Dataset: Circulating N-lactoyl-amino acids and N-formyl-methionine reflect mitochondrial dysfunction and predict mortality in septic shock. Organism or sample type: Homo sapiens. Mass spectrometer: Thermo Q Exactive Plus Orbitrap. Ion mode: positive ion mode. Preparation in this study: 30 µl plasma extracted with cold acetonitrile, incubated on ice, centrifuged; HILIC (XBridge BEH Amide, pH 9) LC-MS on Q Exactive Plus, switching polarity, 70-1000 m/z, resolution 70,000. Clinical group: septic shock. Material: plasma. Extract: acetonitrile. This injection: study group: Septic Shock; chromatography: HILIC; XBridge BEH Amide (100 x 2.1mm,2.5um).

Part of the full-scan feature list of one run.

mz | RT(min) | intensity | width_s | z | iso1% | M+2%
315.095 | 6.85 | 9.5e5 | 16 | - | - | -
315.105 | 6.85 | 5.0e5 | 13 | - | - | -
75.055 | 6.85 | 3.5e5 | 7 | - | - | -
119.090 | 6.85 | 9.7e4 | 464 | - | - | -
959.189 | 6.85 | 9.4e4 | 11 | - | - | -
363.223 | 6.85 | 8.8e4 | 6 | - | - | -
204.123 | 6.85 | 8.7e4 | 11 | - | - | -
337.124 | 6.85 | 8.1e4 | 9 | - | - | -
293.173 | 6.85 | 5.5e4 | 8 | - | - | -
135.096 | 6.85 | 4.2e4 | 38 | - | - | -
393.057 | 6.87 | 3.4e5 | 16 | - | - | -
407.214 | 6.87 | 2.2e5 | 6 | - | - | -
302.020 | 6.87 | 1.2e5 | 20 | - | - | -
188.075 | 6.87 | 1.1e5 | 9 | - | - | -
343.651 | 6.87 | 1.1e5 | 11 | - | - | -
158.092 | 6.87 | 8.8e4 | 7 | - | - | -
98.071 | 6.87 | 8.5e4 | 315 | - | - | -
677.051 | 6.87 | 7.1e4 | 11 | - | - | -
130.069 | 6.87 | 6.6e4 | 9 | - | - | -
192.050 | 6.87 | 6.2e4 | 71 | - | - | -
132.085 | 6.87 | 6.0e4 | 5 | - | - | -
355.011 | 6.87 | 5.8e4 | 17 | - | - | -
204.098 | 6.87 | 5.8e4 | 12 | - | - | -
108.056 | 6.87 | 5.2e4 | 82 | - | - | -
264.119 | 6.87 | 4.9e4 | 12 | - | - | -
249.108 | 6.89 | 7.0e5 | 20 | - | - | -
191.103 | 6.89 | 6.3e5 | 40 | 1 | 9 | -
122.081 | 6.89 | 6.0e5 | 8 | - | - | -
282.058 | 6.89 | 5.4e5 | 11 | 1 | 11 | 9
473.149 | 6.89 | 5.3e5 | 6 | - | - | -
451.167 | 6.89 | 4.5e5 | 5 | 1 | 21 | -
317.056 | 6.89 | 3.5e5 | 138 | 1 | 10 | -
451.203 | 6.89 | 3.1e5 | 7 | 1 | 30 | -
118.123 | 6.89 | 3.0e5 | 11 | - | - | -
171.096 | 6.89 | 2.3e5 | 37 | - | - | -
629.153 | 6.89 | 2.3e5 | 12 | 1 | 27 | -
314.890 | 6.89 | 2.2e5 | 13 | - | - | -
364.142 | 6.89 | 1.1e5 | 14 | - | - | -
363.036 | 6.89 | 7.9e4 | 13 | - | - | -
279.159 | 6.89 | 6.6e4 | 7 | - | - | -
131.053 | 6.89 | 6.0e4 | 40 | - | - | -
185.092 | 6.89 | 4.3e4 | 8 | - | - | -
318.088 | 6.91 | 3.4e5 | 19 | - | - | -
74.096 | 6.91 | 3.1e5 | 6 | - | - | -
337.142 | 6.91 | 3.0e5 | 19 | 1 | 16 | -
241.070 | 6.91 | 2.2e5 | 24 | - | - | -
344.014 | 6.91 | 1.8e5 | 20 | - | - | -
86.097 | 6.91 | 1.6e5 | 58 | - | - | -
370.999 | 6.91 | 7.7e4 | 39 | - | - | -
312.156 | 6.91 | 7.2e4 | 14 | - | - | -
263.088 | 6.91 | 6.8e4 | 9 | - | - | -
130.159 | 6.91 | 6.7e4 | 257 | - | - | -
318.152 | 6.91 | 4.8e4 | 8 | - | - | -
129.102 | 6.93 | 9.8e5 | 8 | 1 | 7 | -
337.171 | 6.93 | 7.1e5 | 6 | 1 | 13 | -
337.062 | 6.93 | 6.9e5 | 39 | 1 | 10 | -
343.192 | 6.93 | 3.0e5 | 6 | - | - | -
394.146 | 6.93 | 2.8e5 | 5 | - | - | -
667.100 | 6.93 | 2.0e5 | 15 | - | - | -
416.128 | 6.93 | 1.6e5 | 5 | - | - | -
315.273 | 6.93 | 1.5e5 | 12 | - | - | -
437.187 | 6.93 | 9.1e4 | 5 | - | - | -
705.046 | 6.93 | 8.6e4 | 17 | - | - | -
159.113 | 6.93 | 8.4e4 | 20 | - | - | -
255.634 | 6.93 | 8.0e4 | 23 | - | - | -
651.135 | 6.93 | 7.2e4 | 17 | - | - | -
682.064 | 6.93 | 6.7e4 | 18 | - | - | -
660.082 | 6.93 | 5.9e4 | 17 | - | - | -
315.002 | 6.93 | 5.5e4 | 11 | - | - | -
290.269 | 6.93 | 5.2e4 | 12 | - | - | -
112.100 | 6.93 | 4.5e4 | 6 | - | - | -
720.012 | 6.93 | 4.2e4 | 17 | - | - | -
419.177 | 6.95 | 2.0e5 | 7 | - | - | -
203.103 | 6.95 | 1.3e5 | 14 | - | - | -
429.023 | 6.95 | 1.3e5 | 23 | - | - | -
522.203 | 6.95 | 1.0e5 | 7 | - | - | -
408.180 | 6.95 | 9.8e4 | 17 | - | - | -
104.107 | 6.95 | 7.3e4 | 59 | - | - | -
311.666 | 6.95 | 5.8e4 | 12 | - | - | -
132.077 | 6.95 | 5.3e4 | 28 | - | - | -
239.106 | 6.95 | 5.0e4 | 24 | - | - | -
174.088 | 6.95 | 4.3e4 | 49 | - | - | -
435.029 | 6.95 | 4.3e4 | 16 | - | - | -
295.150 | 6.97 | 4.2e5 | 8 | 1 | 15 | -
353.036 | 6.97 | 7.8e4 | 33 | - | - | -
223.045 | 6.97 | 6.5e4 | 17 | - | - | -
250.111 | 6.97 | 5.8e4 | 18 | - | - | -
527.158 | 6.97 | 4.4e4 | 5 | - | - | -
170.118 | 6.97 | 4.1e4 | 33 | - | - | -
457.011 | 6.97 | 4.0e4 | 8 | - | - | -
156.150 | 6.97 | 3.9e4 | 7 | - | - | -
375.009 | 6.99 | 4.0e5 | 19 | 1 | 16 | -
359.044 | 6.99 | 2.3e5 | 50 | 1 | 11 | -
301.170 | 6.99 | 1.6e5 | 7 | - | - | -
689.082 | 6.99 | 1.2e5 | 12 | - | - | -
396.990 | 6.99 | 1.1e5 | 21 | - | - | -
172.133 | 6.99 | 9.1e4 | 101 | - | - | -
390.982 | 6.99 | 8.4e4 | 21 | - | - | -
698.029 | 6.99 | 8.3e4 | 14 | - | - | -
711.063 | 6.99 | 5.8e4 | 11 | - | - | -
154.123 | 6.99 | 5.5e4 | 86 | - | - | -
727.029 | 6.99 | 4.7e4 | 11 | - | - | -
109.076 | 6.99 | 4.4e4 | 10 | - | - | -
239.139 | 7.01 | 1.6e5 | 7 | - | - | -
332.193 | 7.01 | 8.0e4 | 6 | - | - | -
198.037 | 7.03 | 7.8e4 | 16 | - | - | -
241.571 | 7.03 | 6.9e4 | 17 | - | - | -
211.069 | 7.03 | 6.8e4 | 9 | - | - | -
472.985 | 7.03 | 5.5e4 | 46 | - | - | -
247.140 | 7.05 | 2.5e5 | 7 | - | - | -
219.134 | 7.05 | 1.9e5 | 7 | - | - | -
227.064 | 7.05 | 6.0e4 | 24 | - | - | -
494.967 | 7.05 | 4.0e4 | 19 | - | - | -
130.050 | 7.07 | 9.9e5 | 45 | - | - | -
309.166 | 7.07 | 5.3e5 | 6 | 1 | 10 | -
177.087 | 7.07 | 5.2e5 | 45 | 1 | 8 | -
315.186 | 7.07 | 1.9e5 | 6 | - | - | -
257.074 | 7.07 | 1.6e5 | 16 | - | - | -
176.103 | 7.07 | 1.5e5 | 28 | - | - | -
188.176 | 7.07 | 9.6e4 | 67 | - | - | -
291.155 | 7.07 | 8.6e4 | 6 | - | - | -
381.026 | 7.07 | 8.6e4 | 49 | - | - | -
451.005 | 7.07 | 8.0e4 | 17 | - | - | -
571.069 | 7.07 | 5.1e4 | 9 | - | - | -
288.119 | 7.07 | 4.3e4 | 14 | - | - | -
243.027 | 7.09 | 2.0e5 | 18 | - | - | -
304.162 | 7.09 | 9.5e4 | 7 | - | - | -
157.074 | 7.09 | 8.7e4 | 38 | - | - | -
396.100 | 7.09 | 7.8e4 | 9 | - | - | -
194.103 | 7.09 | 6.5e4 | 77 | - | - | -
261.077 | 7.09 | 4.8e4 | 57 | - | - | -
330.098 | 7.09 | 4.0e4 | 59 | - | - | -
322.077 | 7.11 | 4.2e4 | 5 | - | - | -
263.013 | 7.15 | 6.2e5 | 24 | 1 | 7 | 9
278.987 | 7.15 | 3.7e5 | 18 | - | - | -
144.102 | 7.15 | 7.8e4 | 6 | - | - | -
320.035 | 7.15 | 4.9e4 | 24 | - | - | -
280.984 | 7.15 | 4.6e4 | 15 | - | - | -
233.150 | 7.18 | 8.7e5 | 6 | 1 | 10 | -
724.723 | 7.18 | 4.9e5 | 13 | 2 | 77 | -
204.134 | 7.18 | 4.8e5 | 11 | 1 | 8 | -
423.669 | 7.18 | 3.4e5 | 9 | 2 | 50 | -
109.060 | 7.18 | 2.1e5 | 18 | - | - | -
120.066 | 7.18 | 1.5e5 | 24 | - | - | -
242.090 | 7.18 | 1.3e5 | 15 | - | - | -
148.061 | 7.18 | 1.2e5 | 38 | - | - | -
225.124 | 7.18 | 1.1e5 | 6 | - | - | -
133.061 | 7.18 | 8.6e4 | 41 | - | - | -
193.010 | 7.18 | 8.6e4 | 14 | - | - | -
290.146 | 7.18 | 8.1e4 | 8 | - | - | -
166.086 | 7.18 | 7.7e4 | 38 | - | - | -
106.050 | 7.18 | 7.5e4 | 17 | - | - | -
78.046 | 7.18 | 5.5e4 | 18 | - | - | -
156.072 | 7.18 | 4.6e4 | 31 | - | - | -
255.047 | 7.18 | 4.3e4 | 20 | - | - | -
226.116 | 7.20 | 2.3e5 | 15 | 1 | 10 | -
196.010 | 7.20 | 1.5e5 | 14 | - | - | -
132.102 | 7.20 | 1.1e5 | 56 | - | - | -
93.065 | 7.22 | 2.2e5 | 45 | - | - | -
306.977 | 7.24 | 6.4e4 | 36 | - | - | -
403.165 | 7.24 | 5.8e4 | 10 | - | - | -
114.066 | 7.26 | 3.8e5 | 69 | - | - | -
178.059 | 7.26 | 1.8e5 | 35 | - | - | -
302.135 | 7.26 | 9.5e4 | 17 | - | - | -
276.156 | 7.26 | 5.1e4 | 26 | - | - | -
194.033 | 7.26 | 4.0e4 | 28 | - | - | -
184.074 | 7.28 | 5.5e5 | 16 | - | - | -
104.071 | 7.28 | 3.3e5 | 85 | 1 | 5 | -
284.995 | 7.28 | 1.5e5 | 41 | - | - | -
169.058 | 7.28 | 1.2e5 | 40 | - | - | -
196.118 | 7.28 | 8.4e4 | 14 | - | - | -
281.049 | 7.28 | 8.2e4 | 59 | - | - | -
164.921 | 7.28 | 7.9e4 | 57 | - | - | -
375.099 | 7.28 | 7.2e4 | 58 | - | - | -
142.939 | 7.28 | 6.0e4 | 57 | - | - | -
206.056 | 7.28 | 5.3e4 | 18 | - | - | -
501.199 | 7.28 | 4.4e4 | 55 | - | - | -
232.141 | 7.35 | 7.1e4 | 9 | - | - | -
288.088 | 7.35 | 4.9e4 | 65 | - | - | -
446.136 | 7.35 | 4.2e4 | 58 | - | - | -
144.928 | 7.37 | 3.9e5 | 63 | - | - | -
359.125 | 7.37 | 1.8e5 | 62 | - | - | -
304.162 | 7.37 | 1.6e5 | 8 | - | - | -
430.162 | 7.37 | 9.6e4 | 63 | - | - | -
289.072 | 7.37 | 6.1e4 | 65 | - | - | -
184.920 | 7.37 | 5.4e4 | 58 | - | - | -
202.886 | 7.37 | 5.4e4 | 54 | - | - | -
160.902 | 7.37 | 4.9e4 | 61 | - | - | -
250.892 | 7.37 | 4.5e4 | 52 | - | - | -
185.033 | 7.37 | 4.5e4 | 41 | - | - | -
289.133 | 7.37 | 4.4e4 | 14 | - | - | -
156.084 | 7.37 | 4.1e4 | 27 | - | - | -
279.155 | 7.39 | 1.4e5 | 16 | 1 | 12 | -
168.946 | 7.39 | 1.2e5 | 61 | - | - | -
288.167 | 7.39 | 9.4e4 | 8 | - | - | -
234.918 | 7.39 | 8.9e4 | 54 | - | - | -
87.046 | 7.39 | 4.2e4 | 95 | - | - | -
78.956 | 7.41 | 4.8e4 | 113 | - | - | -
100.112 | 7.52 | 2.1e5 | 81 | - | - | -
689.211 | 7.52 | 5.0e4 | 8 | - | - | -
